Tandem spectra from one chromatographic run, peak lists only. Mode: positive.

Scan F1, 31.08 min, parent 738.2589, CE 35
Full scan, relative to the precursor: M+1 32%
{"peaks": [[589.1506, 1000], [720.1321, 217], [609.3022, 151], [460.1087, 124], [571.2434, 92], [702.2596, 85], [442.0677, 56], [553.4133, 46], [572.2751, 40], [722.2323, 33], [608.6428, 32], [424.2519, 32], [709.4960, 31], [717.5303, 29]]}

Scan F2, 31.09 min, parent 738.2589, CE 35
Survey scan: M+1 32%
{"peaks": [[590.2544, 1000], [721.2786, 726], [589.2001, 356], [727.3304, 228], [610.2714, 181], [704.8421, 169], [705.8359, 156], [723.7151, 150], [688.7309, 142], [703.2050, 137], [461.1299, 122], [572.3100, 118], [709.1603, 107], [718.5822, 107]]}

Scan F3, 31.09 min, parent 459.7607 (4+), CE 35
{"peaks": [[568.8752, 1000], [562.8609, 125], [531.2870, 111], [450.9416, 54], [536.1283, 29], [607.2319, 28], [525.2213, 26], [441.3255, 24], [344.0063, 24], [439.6846, 22], [559.5912, 22], [570.6296, 20], [448.5775, 19], [581.1353, 18]]}

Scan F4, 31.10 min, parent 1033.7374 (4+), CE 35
{"peaks": [[1236.6324, 1000], [927.6045, 513], [1255.4023, 492], [1236.0308, 373], [1996.2068, 341], [994.2432, 317], [1979.9381, 297], [1962.4978, 296], [1854.4662, 245], [1952.2488, 215], [1965.8889, 211], [1841.5847, 181], [1990.0471, 176], [1930.9498, 144]]}

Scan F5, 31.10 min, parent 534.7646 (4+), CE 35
{"peaks": [[672.1130, 1000], [622.6607, 893], [647.3768, 432], [794.4534, 306], [745.8011, 238], [1960.4716, 233], [565.1968, 179], [1980.2516, 177], [497.5909, 176], [1973.3583, 173], [673.0126, 164], [448.5147, 150], [648.4405, 137], [623.6747, 111]]}

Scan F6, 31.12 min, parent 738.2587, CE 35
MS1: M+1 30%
{"peaks": [[589.2496, 1000], [720.2005, 293], [609.2416, 123], [460.2667, 109], [571.2166, 103], [702.2120, 62], [553.2170, 45], [721.1704, 39], [442.2270, 38], [572.1001, 26], [703.2887, 25], [331.2830, 24], [729.2911, 24], [424.2638, 21]]}

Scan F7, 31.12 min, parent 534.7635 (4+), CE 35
{"peaks": [[622.6705, 1000], [671.9805, 824], [647.4375, 536], [672.8439, 429], [745.8106, 407], [794.4536, 296], [565.0898, 235], [448.6210, 224], [497.4802, 222], [1945.4498, 186], [1970.8639, 185], [648.3852, 175], [1983.9008, 153], [525.1793, 112]]}

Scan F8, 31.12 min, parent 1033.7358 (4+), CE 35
{"peaks": [[1236.4214, 1000], [1255.3468, 568], [927.6239, 433], [994.4187, 321], [1843.0458, 137], [941.8558, 111], [1204.0510, 110], [1091.3284, 93], [989.5648, 93], [1230.5294, 84], [1923.3151, 84], [1898.1379, 82], [1272.7500, 80], [1429.5992, 80]]}

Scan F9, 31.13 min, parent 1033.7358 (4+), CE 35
{"peaks": [[1255.6697, 1000], [1236.7714, 949], [1236.1526, 808], [994.5098, 654], [927.7035, 627], [1909.6188, 258], [1255.0138, 243], [1970.5958, 203], [1876.0837, 171], [989.2605, 163], [1193.2034, 151], [942.3112, 150], [1230.4814, 148], [1204.4004, 140]]}

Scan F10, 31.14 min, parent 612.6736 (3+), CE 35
{"peaks": [[852.7786, 1000], [697.0421, 337], [568.9649, 329], [796.2278, 321], [563.0399, 197], [697.6778, 182], [601.2416, 157], [813.5045, 141], [575.2971, 110], [531.0729, 105], [747.5950, 103], [753.5812, 99], [1698.8036, 89], [805.3182, 86]]}

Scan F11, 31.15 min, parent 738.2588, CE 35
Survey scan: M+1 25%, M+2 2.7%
{"peaks": [[589.2029, 1000], [720.1679, 423], [609.2228, 148], [460.1911, 133], [571.2159, 105], [702.2867, 79], [424.2380, 38], [441.9639, 36], [703.3290, 32], [572.1334, 29], [553.2421, 27], [591.3865, 24], [717.5007, 24], [683.2427, 24]]}

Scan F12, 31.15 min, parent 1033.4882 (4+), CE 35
{"peaks": [[1236.8784, 1000], [927.7213, 800], [1236.1709, 662], [1255.3083, 566], [994.5769, 546], [1998.5421, 454], [1256.0688, 406], [1950.9694, 209], [941.9454, 191], [1984.2078, 188], [1204.1104, 175], [1166.6389, 118], [1934.5970, 115], [1272.4292, 113]]}

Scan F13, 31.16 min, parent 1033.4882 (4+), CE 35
{"peaks": [[1236.3503, 1000], [1974.0369, 593], [1255.4128, 579], [927.5103, 355], [994.3752, 339], [1963.8684, 209], [1999.7919, 180], [1204.0664, 136], [1954.0979, 131], [942.1604, 120], [1272.4030, 101], [953.6942, 95], [1091.2697, 83], [1429.4110, 69]]}

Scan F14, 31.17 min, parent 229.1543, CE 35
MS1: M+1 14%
{"peaks": [[115.9396, 1000], [117.0086, 834], [69.9919, 40], [87.0372, 39], [212.1995, 34], [184.0687, 28], [70.9757, 27], [86.0405, 24], [202.0042, 13]]}

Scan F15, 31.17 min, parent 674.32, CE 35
{"peaks": [[614.8448, 1000], [664.7763, 442], [661.3417, 429], [605.7557, 390], [656.4861, 260], [601.1337, 246], [568.9525, 215], [598.8200, 193], [657.1630, 186], [615.7682, 174], [665.5117, 171], [565.7408, 164], [627.3683, 153], [662.1937, 152]]}

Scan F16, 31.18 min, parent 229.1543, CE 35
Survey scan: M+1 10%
{"peaks": [[116.9896, 1000], [115.9350, 985], [70.9454, 27], [69.9219, 25], [184.0802, 23], [212.0668, 22], [183.1759, 22], [86.9699, 17], [85.9707, 15], [202.0110, 13], [163.1286, 11]]}

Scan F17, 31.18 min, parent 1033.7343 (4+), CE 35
{"peaks": [[1983.1707, 1000], [1236.3749, 496], [927.7926, 265], [1255.4331, 166], [994.8939, 145], [1256.2048, 122], [1968.5502, 96], [1237.1600, 89], [1891.4568, 84], [994.2522, 76], [942.3057, 75], [1898.9915, 49], [1985.7664, 43], [1992.0455, 42]]}

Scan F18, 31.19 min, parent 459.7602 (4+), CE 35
{"peaks": [[568.9256, 1000], [563.0018, 144], [531.2507, 121], [361.8817, 41], [541.9926, 37], [569.6390, 36], [451.0880, 27], [444.5783, 22], [559.1175, 21], [443.2323, 18], [509.6450, 18], [599.2531, 17], [522.1544, 17], [559.7964, 16]]}

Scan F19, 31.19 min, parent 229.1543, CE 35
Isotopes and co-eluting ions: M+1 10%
{"peaks": [[184.9760, 1000], [85.9634, 874], [213.0091, 790], [118.0017, 359], [116.9877, 296], [115.9734, 187], [131.9827, 165], [71.9121, 141], [202.8548, 61], [213.9285, 19], [127.0657, 11]]}

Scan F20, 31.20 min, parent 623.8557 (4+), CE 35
{"peaks": [[862.7021, 1000], [385.9642, 960], [814.2254, 953], [576.3692, 778], [813.6183, 775], [1971.0851, 614], [862.0248, 576], [801.6429, 456], [607.9053, 449], [581.2489, 433], [337.4893, 406], [788.8622, 364], [434.6146, 344], [729.7177, 322]]}

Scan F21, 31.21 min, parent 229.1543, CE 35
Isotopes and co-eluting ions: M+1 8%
{"peaks": [[115.9558, 1000], [116.9948, 809], [86.1132, 50], [87.1241, 35], [184.0664, 21], [211.9398, 21], [223.9659, 21], [70.0273, 12], [213.2567, 12]]}

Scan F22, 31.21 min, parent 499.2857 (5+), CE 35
{"peaks": [[446.4824, 1000], [534.9916, 952], [529.2803, 463], [1997.0026, 227], [1998.9938, 214], [592.1274, 173], [487.1995, 113], [447.5277, 112], [518.5276, 106], [729.5496, 89], [434.4393, 87], [681.1157, 87], [730.1916, 79], [510.0617, 72]]}

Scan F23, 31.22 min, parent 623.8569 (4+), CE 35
{"peaks": [[813.7759, 1000], [1997.2155, 626], [862.3574, 588], [1950.7023, 459], [1946.1354, 316], [1862.1769, 313], [385.8879, 259], [1958.2371, 258], [607.6596, 219], [863.0730, 197], [789.1663, 182], [581.2069, 172], [576.4291, 165], [434.4210, 156]]}

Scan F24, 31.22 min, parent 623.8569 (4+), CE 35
{"peaks": [[862.3047, 1000], [813.7628, 944], [575.7327, 661], [434.4033, 474], [385.9779, 407], [1981.9012, 403], [801.5755, 372], [1898.2657, 337], [1953.7283, 336], [767.6313, 315], [789.1204, 314], [607.5128, 313], [1937.2975, 278], [729.7158, 266]]}

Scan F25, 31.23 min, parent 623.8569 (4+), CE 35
{"peaks": [[813.7875, 1000], [385.9456, 473], [862.1062, 466], [862.7207, 374], [1938.0813, 372], [1968.0857, 356], [789.4782, 353], [434.5259, 309], [814.8648, 256], [337.3759, 252], [729.6440, 215], [1911.5543, 209], [1918.9208, 180], [1993.4915, 168]]}

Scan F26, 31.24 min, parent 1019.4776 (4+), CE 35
{"peaks": [[1217.4929, 1000], [913.4602, 510], [980.2307, 468], [1236.2135, 400], [1854.9519, 272], [1993.6810, 222], [1992.5580, 193], [1939.8103, 164], [1237.0083, 156], [1211.4321, 143], [1185.2935, 124], [927.6163, 124], [1989.9550, 118], [1193.4167, 93]]}

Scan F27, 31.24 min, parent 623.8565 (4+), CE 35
{"peaks": [[862.3384, 1000], [813.7424, 869], [576.1500, 842], [767.7664, 583], [385.9183, 438], [607.5926, 333], [434.4721, 322], [1990.7609, 293], [337.2997, 286], [729.7682, 282], [801.6046, 241], [788.9941, 236], [910.8828, 208], [575.2990, 201]]}

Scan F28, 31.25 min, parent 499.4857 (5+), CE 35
{"peaks": [[446.6430, 1000], [535.0497, 814], [529.2238, 558], [1965.8058, 365], [518.5228, 189], [592.2207, 173], [1952.7802, 167], [1992.2800, 163], [486.7448, 142], [729.7045, 125], [386.1866, 93], [607.7151, 85], [681.5934, 79], [813.6022, 76]]}

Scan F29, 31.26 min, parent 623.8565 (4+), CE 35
{"peaks": [[813.7425, 1000], [862.2855, 779], [789.2833, 484], [385.9194, 439], [729.7232, 387], [434.5783, 379], [576.2940, 375], [801.6959, 318], [607.7585, 291], [581.0566, 247], [910.8874, 229], [1990.3895, 217], [767.8840, 208], [1981.1677, 155]]}

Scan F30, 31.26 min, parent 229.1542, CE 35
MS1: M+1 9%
{"peaks": [[185.0875, 1000], [85.8935, 954], [212.9661, 909], [117.9532, 542], [115.9323, 222], [116.9850, 207], [71.9705, 135], [132.0354, 74], [87.0792, 36], [98.9970, 34], [222.2363, 28], [202.9893, 27], [213.8171, 21]]}

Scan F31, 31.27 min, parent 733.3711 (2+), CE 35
{"peaks": [[985.5142, 1000], [1099.5681, 589], [986.6553, 373], [1100.6019, 231], [339.3165, 129], [464.1329, 116], [759.3776, 102], [1198.7152, 100], [365.0591, 94], [707.3093, 82], [544.4590, 78], [481.1724, 75], [1050.6702, 74], [851.8607, 71]]}

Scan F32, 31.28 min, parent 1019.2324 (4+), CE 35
{"peaks": [[1217.2434, 1000], [1968.0222, 997], [1953.0853, 927], [1236.5007, 863], [980.1610, 537], [913.4178, 492], [1217.9520, 351], [1974.0111, 249], [1994.7039, 230], [1886.6842, 218], [1958.5912, 191], [1964.5667, 189], [927.6245, 175], [1972.5250, 156]]}

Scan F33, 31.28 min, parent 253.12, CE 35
{"peaks": [[165.9940, 1000], [235.0719, 917], [207.1095, 579], [236.0498, 44], [226.2426, 24], [246.8386, 14]]}

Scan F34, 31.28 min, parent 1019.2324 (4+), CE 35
{"peaks": [[1217.9609, 1000], [1217.2028, 754], [1236.3882, 581], [913.6285, 542], [980.3975, 468], [1237.2202, 310], [1994.7682, 281], [1934.9714, 261], [927.5917, 240], [1211.3529, 145], [1044.8062, 120], [1164.7319, 118], [1185.0859, 116], [1906.0468, 112]]}

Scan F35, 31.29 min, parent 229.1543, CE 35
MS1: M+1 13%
{"peaks": [[85.9799, 1000], [185.1217, 895], [212.9946, 844], [117.9308, 463], [116.1222, 240], [116.9593, 160], [71.9245, 110], [131.8566, 101], [221.7600, 84], [87.0750, 22], [183.9240, 21], [200.8617, 20], [140.9746, 18], [138.1837, 11]]}

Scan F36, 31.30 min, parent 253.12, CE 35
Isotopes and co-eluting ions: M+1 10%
{"peaks": [[165.9954, 1000], [235.0532, 833], [207.0907, 591], [236.1704, 36], [120.0226, 14]]}

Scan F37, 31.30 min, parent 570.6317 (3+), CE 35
{"peaks": [[760.7793, 1000], [761.5543, 147], [652.1235, 139], [535.2800, 135], [520.6497, 113], [618.7779, 98], [751.8015, 86], [644.2614, 75], [541.0565, 75], [553.5247, 74], [612.0064, 64], [559.0642, 64], [636.7613, 62], [529.3913, 61]]}

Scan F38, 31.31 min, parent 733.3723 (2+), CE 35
{"peaks": [[985.5400, 1000], [1099.6023, 867], [986.5616, 505], [1100.6440, 343], [759.3436, 205], [464.2833, 177], [365.0930, 155], [716.5480, 148], [721.9822, 139], [1194.6527, 134], [987.7454, 122], [724.6710, 113], [641.4658, 107], [339.2182, 98]]}

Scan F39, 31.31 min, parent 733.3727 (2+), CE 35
{"peaks": [[985.6274, 1000], [1099.5703, 659], [986.6711, 440], [1100.5732, 324], [713.7995, 250], [365.0982, 150], [759.5452, 145], [493.3219, 141], [643.4818, 105], [1198.6455, 100], [1194.5532, 89], [682.8133, 84], [367.1141, 84], [672.1754, 83]]}

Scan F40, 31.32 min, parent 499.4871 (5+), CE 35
{"peaks": [[446.5072, 1000], [534.8713, 774], [529.3030, 649], [1991.7600, 315], [518.6322, 172], [729.6899, 168], [592.2502, 168], [681.2618, 168], [1930.0090, 154], [434.5727, 135], [486.9783, 125], [1970.7599, 120], [535.5652, 115], [1982.8020, 103]]}

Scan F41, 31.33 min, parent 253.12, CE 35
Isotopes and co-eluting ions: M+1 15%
{"peaks": [[166.0840, 1000], [235.0643, 847], [207.1394, 557], [236.1421, 49], [226.0995, 35], [119.9553, 12]]}

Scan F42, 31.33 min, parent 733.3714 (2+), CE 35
{"peaks": [[985.5564, 1000], [1099.6650, 458], [986.6356, 440], [1100.7383, 320], [789.6164, 228], [666.5070, 160], [758.8658, 159], [716.5427, 121], [715.8930, 114], [709.4318, 113], [695.1147, 102], [464.4833, 100], [436.3962, 99], [677.5508, 94]]}

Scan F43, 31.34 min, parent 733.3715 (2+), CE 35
{"peaks": [[985.5374, 1000], [1099.5988, 769], [986.6931, 275], [1100.7220, 256], [759.4819, 112], [544.3668, 89], [481.3783, 86], [436.1439, 83], [464.3160, 82], [1198.6538, 79], [723.7137, 78], [493.5023, 73], [339.2358, 72], [600.4345, 71]]}

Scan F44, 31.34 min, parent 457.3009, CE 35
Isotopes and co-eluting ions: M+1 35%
{"peaks": [[450.1229, 1000], [439.3242, 663], [229.2185, 659], [432.2902, 477], [438.7084, 371], [447.7307, 355], [444.4050, 328], [437.3654, 318], [370.6658, 285], [433.1826, 276], [451.0701, 266], [440.3456, 258], [309.8636, 254], [447.0248, 245]]}

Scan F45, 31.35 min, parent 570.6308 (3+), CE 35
{"peaks": [[760.6895, 1000], [541.6263, 177], [518.4182, 158], [751.8031, 157], [712.5696, 122], [761.6376, 122], [520.5781, 116], [547.2219, 102], [521.2910, 98], [501.6467, 89], [523.7292, 85], [652.4676, 66], [643.5710, 65], [637.3119, 63]]}

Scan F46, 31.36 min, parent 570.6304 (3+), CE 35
{"peaks": [[760.7205, 1000], [559.7715, 266], [558.8391, 150], [541.7354, 146], [520.5466, 144], [541.1238, 138], [535.2640, 134], [518.4025, 119], [761.5517, 104], [466.8912, 91], [547.3510, 88], [642.9199, 84], [652.0770, 79], [643.8441, 78]]}

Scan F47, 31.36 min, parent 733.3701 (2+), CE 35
{"peaks": [[985.5793, 1000], [1099.6213, 666], [986.6027, 503], [1100.7089, 360], [724.4834, 180], [713.6679, 139], [493.6293, 127], [416.3970, 113], [716.1480, 107], [859.3265, 107], [464.2118, 97], [1198.6764, 96], [481.2955, 91], [759.7105, 89]]}

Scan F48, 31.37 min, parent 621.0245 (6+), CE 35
{"peaks": [[576.3516, 1000], [914.7349, 735], [830.7390, 600], [1982.3191, 422], [610.3318, 409], [632.3597, 395], [474.5176, 313], [520.1943, 287], [666.3400, 270], [1926.0670, 247], [516.4125, 213], [688.6361, 155], [554.2662, 151], [1959.9592, 119]]}

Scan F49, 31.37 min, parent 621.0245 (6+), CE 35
{"peaks": [[576.2828, 1000], [914.8151, 594], [830.7424, 551], [610.2628, 516], [632.2853, 303], [516.4870, 246], [498.7189, 185], [520.1378, 171], [1932.3860, 167], [1891.6014, 165], [1976.1868, 164], [666.3271, 159], [1940.2317, 124], [746.4215, 119]]}

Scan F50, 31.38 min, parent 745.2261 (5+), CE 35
{"peaks": [[576.1531, 1000], [632.3398, 870], [779.7144, 857], [914.9133, 846], [722.3484, 819], [1951.2014, 816], [999.4769, 653], [998.6193, 639], [1953.8303, 593], [520.2376, 570], [1916.2638, 467], [1950.0140, 454], [1973.9891, 450], [666.1329, 439]]}

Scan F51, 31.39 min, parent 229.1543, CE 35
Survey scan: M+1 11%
{"peaks": [[116.0249, 1000], [69.9967, 57], [86.0016, 41], [183.1652, 35], [211.1171, 11]]}

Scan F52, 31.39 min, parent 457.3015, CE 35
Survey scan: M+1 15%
{"peaks": [[229.1329, 1000], [439.3004, 817], [447.8328, 627], [445.1872, 518], [438.3834, 382], [442.1361, 376], [420.9729, 287], [450.4501, 279], [423.9903, 245], [440.6510, 230], [390.3948, 213], [414.2892, 206], [434.2590, 198], [396.4301, 171]]}

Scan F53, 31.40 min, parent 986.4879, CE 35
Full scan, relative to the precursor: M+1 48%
{"peaks": [[457.4053, 1000], [968.6477, 502], [439.4462, 284], [911.5876, 233], [942.3650, 179], [440.3056, 121], [956.3689, 121], [329.2809, 95], [969.6682, 91], [658.6565, 72], [625.4576, 61], [910.5778, 51], [512.2400, 45], [555.3680, 41]]}

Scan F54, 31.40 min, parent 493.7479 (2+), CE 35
{"peaks": [[484.7529, 1000], [659.4214, 995], [329.3527, 607], [572.3931, 348], [658.0641, 336], [327.9864, 284], [415.0655, 220], [437.3600, 202], [457.4205, 168], [310.2023, 150], [456.3113, 141], [475.8271, 110], [529.9579, 97], [512.0423, 89]]}

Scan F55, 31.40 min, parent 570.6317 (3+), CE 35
{"peaks": [[760.5668, 1000], [761.2637, 990], [541.4648, 409], [559.1107, 248], [535.1473, 197], [520.6244, 185], [652.2004, 157], [751.7658, 127], [553.9653, 125], [666.2917, 121], [529.0651, 119], [618.8391, 117], [518.3982, 113], [643.9625, 102]]}

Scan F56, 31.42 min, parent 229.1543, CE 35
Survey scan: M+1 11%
{"peaks": [[116.0179, 1000], [69.9390, 87], [183.1475, 60], [85.8717, 38], [211.0188, 13]]}

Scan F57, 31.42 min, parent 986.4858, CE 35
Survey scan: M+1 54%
{"peaks": [[457.3022, 1000], [968.4904, 687], [439.4284, 316], [942.5647, 195], [911.5187, 193], [440.4154, 120], [329.3223, 95], [883.5599, 88], [969.4783, 86], [554.3362, 75], [852.2994, 70], [873.6639, 66], [855.4781, 61], [467.3249, 60]]}

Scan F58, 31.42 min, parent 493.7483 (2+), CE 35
{"peaks": [[484.8299, 1000], [659.4233, 805], [329.2968, 379], [328.1174, 283], [658.0898, 277], [572.4292, 263], [415.2175, 232], [476.0940, 200], [309.9670, 114], [530.1064, 110], [456.3042, 98], [485.6738, 97], [437.2247, 97], [457.4593, 94]]}

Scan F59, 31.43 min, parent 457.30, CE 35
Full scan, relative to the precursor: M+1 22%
{"peaks": [[448.0573, 1000], [439.3217, 734], [445.9599, 713], [440.4337, 632], [229.0985, 607], [438.4992, 598], [450.4845, 594], [445.1053, 522], [449.4814, 431], [428.1886, 285], [431.2054, 262], [225.9537, 249], [335.2249, 240], [434.1802, 228]]}

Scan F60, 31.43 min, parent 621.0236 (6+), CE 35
{"peaks": [[576.3502, 1000], [830.7594, 582], [914.8377, 581], [1915.2115, 498], [610.3512, 473], [1967.7892, 366], [474.5127, 254], [1987.4615, 244], [1915.8840, 244], [1998.5222, 227], [666.4266, 209], [632.1342, 208], [516.5014, 180], [1984.3187, 161]]}

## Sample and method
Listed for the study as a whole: food metagenome, blank sample
Instrument: LTQ-FT (Thermo Fisher Scientific)
This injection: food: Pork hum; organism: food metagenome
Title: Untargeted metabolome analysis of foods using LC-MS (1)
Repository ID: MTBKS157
